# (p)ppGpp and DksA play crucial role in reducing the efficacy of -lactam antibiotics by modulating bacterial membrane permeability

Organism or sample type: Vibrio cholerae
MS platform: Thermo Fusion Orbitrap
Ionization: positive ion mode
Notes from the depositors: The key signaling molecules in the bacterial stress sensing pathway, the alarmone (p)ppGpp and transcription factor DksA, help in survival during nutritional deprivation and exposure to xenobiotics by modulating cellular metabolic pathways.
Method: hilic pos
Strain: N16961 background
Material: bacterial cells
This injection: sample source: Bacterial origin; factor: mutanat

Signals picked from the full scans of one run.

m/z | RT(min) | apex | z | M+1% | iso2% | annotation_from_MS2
934.6402 | 0.99 | 2.6e5 | - | - | - |
719.4857 | 0.99 | 2.3e5 | - | - | - |
747.5167 | 0.99 | 2.1e5 | - | - | - | C40H76O10P+
521.4565 | 0.99 | 1.3e5 | 1 | 38 | - |
712.5129 | 0.99 | 1.1e5 | - | - | - |
670.4679 | 1.02 | 1.7e6 | 1 | 43 | - | C40H64NO7+
548.3007 | 1.02 | 5.9e5 | - | - | - |
691.3970 | 1.02 | 4.7e5 | 1 | 43 | - |
698.4989 | 1.02 | 4.4e5 | 1 | 46 | - | C42H68NO7+
711.4953 | 1.02 | 4.1e5 | - | - | - |
531.2741 | 1.02 | 2.9e5 | 1 | 34 | - |
724.9662 | 1.02 | 1.3e5 | 2 | 83 | - |
502.3161 | 1.05 | 7.8e5 | - | - | - | C29H44NO6+
523.2454 | 1.05 | 5.3e5 | - | - | - |
512.5037 | 1.05 | 2.4e5 | - | - | - |
315.2530 | 1.05 | 2.3e5 | - | - | - | Dibutyl sebacate, C18H34O4 [M+H]+
434.3124 | 1.08 | 2.2e6 | 1 | 24 | 3 | C23H40N5O3+
398.2413 | 1.08 | 5.3e5 | 1 | 20 | - |
392.2548 | 1.08 | 3.9e5 | - | - | - |
409.2809 | 1.08 | 2.9e5 | - | - | - |
427.2467 | 1.08 | 2.0e5 | - | - | - |
809.5644 | 1.08 | 1.4e5 | 1 | 36 | - |
550.4465 | 1.08 | 1.3e5 | - | - | - |
408.3677 | 1.08 | 1.3e5 | 1 | 27 | - |
393.7433 | 1.08 | 9.7e4 | - | - | - |
407.3015 | 1.08 | 8.2e4 | - | - | - |
441.7884 | 1.08 | 8.2e4 | - | - | - |
486.2927 | 1.08 | 7.8e4 | - | - | - |
393.2861 | 1.11 | 1.3e8 | 1 | 22 | 2 |
376.2597 | 1.11 | 2.5e7 | 1 | 23 | 2 | C21H34N3O3+
453.1675 | 1.11 | 1.9e7 | 1 | 24 | 6 |
768.5380 | 1.11 | 1.7e7 | 1 | 48 | 11 |
414.2155 | 1.11 | 6.6e6 | - | - | - |
789.4670 | 1.11 | 4.0e6 | 1 | 47 | 10 |
751.5113 | 1.11 | 1.7e6 | 1 | 50 | 12 |
437.1934 | 1.11 | 8.5e5 | - | - | - |
421.3172 | 1.11 | 6.7e5 | 1 | 28 | 5 |
773.4936 | 1.11 | 4.0e5 | 1 | 43 | - |
540.4466 | 1.11 | 2.5e5 | - | - | - |
496.4205 | 1.11 | 2.5e5 | - | - | - |
452.3942 | 1.11 | 2.3e5 | - | - | - |
526.4313 | 1.11 | 2.3e5 | 1 | 24 | - |
449.3488 | 1.11 | 2.2e5 | 1 | 23 | - |
482.4047 | 1.11 | 2.1e5 | - | - | - |
584.4731 | 1.11 | 2.0e5 | - | - | - |
432.3503 | 1.11 | 1.5e5 | - | - | - |
468.3901 | 1.11 | 1.5e5 | - | - | - |
446.2534 | 1.11 | 1.4e5 | - | - | - |
517.3497 | 1.11 | 1.4e5 | - | - | - |
438.3793 | 1.11 | 1.4e5 | - | - | - |
424.3641 | 1.11 | 1.2e5 | - | - | - |
518.3109 | 1.11 | 1.2e5 | - | - | - |
372.3474 | 1.11 | 1.0e5 | - | - | - |
445.9701 | 1.11 | 9.4e4 | - | - | - |
473.3239 | 1.11 | 9.2e4 | - | - | - |
103.0174 | 1.11 | 9.1e4 | - | - | - |
445.2932 | 1.11 | 8.8e4 | - | - | - |
380.3368 | 1.11 | 7.7e4 | - | - | - |
432.2382 | 1.14 | 1.1e8 | 1 | 26 | 4 |
415.2118 | 1.14 | 7.3e7 | 1 | 27 | 4 |
846.4421 | 1.14 | 1.9e7 | 1 | 55 | 16 |
867.3711 | 1.14 | 5.8e6 | 1 | 53 | 17 |
119.0856 | 1.14 | 1.8e6 | 1 | 10 | - |
281.1384 | 1.14 | 1.6e6 | 1 | 16 | - | C15H21O5+
828.4194 | 1.14 | 1.3e6 | 1 | 52 | 15 |
397.2008 | 1.14 | 9.2e5 | 1 | 25 | - | C24H29O5+
295.1177 | 1.14 | 8.5e5 | 1 | 17 | - | C15H19O6+
135.0805 | 1.14 | 5.2e5 | 1 | 10 | - | C9H11O+
851.3974 | 1.14 | 2.0e5 | 1 | 54 | - |
395.3673 | 1.14 | 1.8e5 | - | - | - |
391.2220 | 1.14 | 1.8e5 | - | - | - |
344.3160 | 1.14 | 1.8e5 | - | - | - |
422.3480 | 1.14 | 1.7e5 | - | - | - |
512.4153 | 1.14 | 1.6e5 | - | - | - |
628.4993 | 1.14 | 1.5e5 | - | - | - |
570.4576 | 1.14 | 1.4e5 | - | - | - |
556.4421 | 1.14 | 1.4e5 | - | - | - |
614.4834 | 1.14 | 1.3e5 | 1 | 35 | - |
600.4678 | 1.14 | 1.2e5 | - | - | - |
516.2953 | 1.14 | 1.1e5 | - | - | - |
672.5257 | 1.14 | 1.1e5 | - | - | - |
387.3109 | 1.14 | 1.0e5 | - | - | - |
702.5358 | 1.14 | 1.0e5 | - | - | - |
644.4942 | 1.14 | 9.4e4 | - | - | - |
300.2898 | 1.14 | 9.3e4 | - | - | - |
277.1072 | 1.14 | 8.9e4 | - | - | - |
746.5621 | 1.14 | 8.7e4 | - | - | - |
279.1227 | 1.14 | 7.9e4 | - | - | - |
107.0856 | 1.14 | 7.8e4 | - | - | - |
272.2584 | 1.17 | 3.0e5 | - | - | - | C16H34NO2+
488.3008 | 1.17 | 1.3e5 | 1 | 29 | - |
244.2272 | 1.17 | 1.3e5 | - | - | - |
526.3615 | 1.17 | 1.2e5 | 2 | 73 | - |
316.2848 | 1.17 | 1.0e5 | - | - | - |
473.2647 | 1.20 | 4.9e6 | 1 | 29 | 5 |
460.2693 | 1.20 | 1.5e6 | 1 | 29 | 4 | C26H38NO6+
493.2923 | 1.20 | 2.2e5 | 1 | 27 | - |
506.2747 | 1.20 | 1.1e5 | - | - | - |
448.2331 | 1.20 | 9.8e4 | - | - | - |
485.2873 | 1.22 | 7.0e5 | 1 | 25 | - | C22H46O9P+
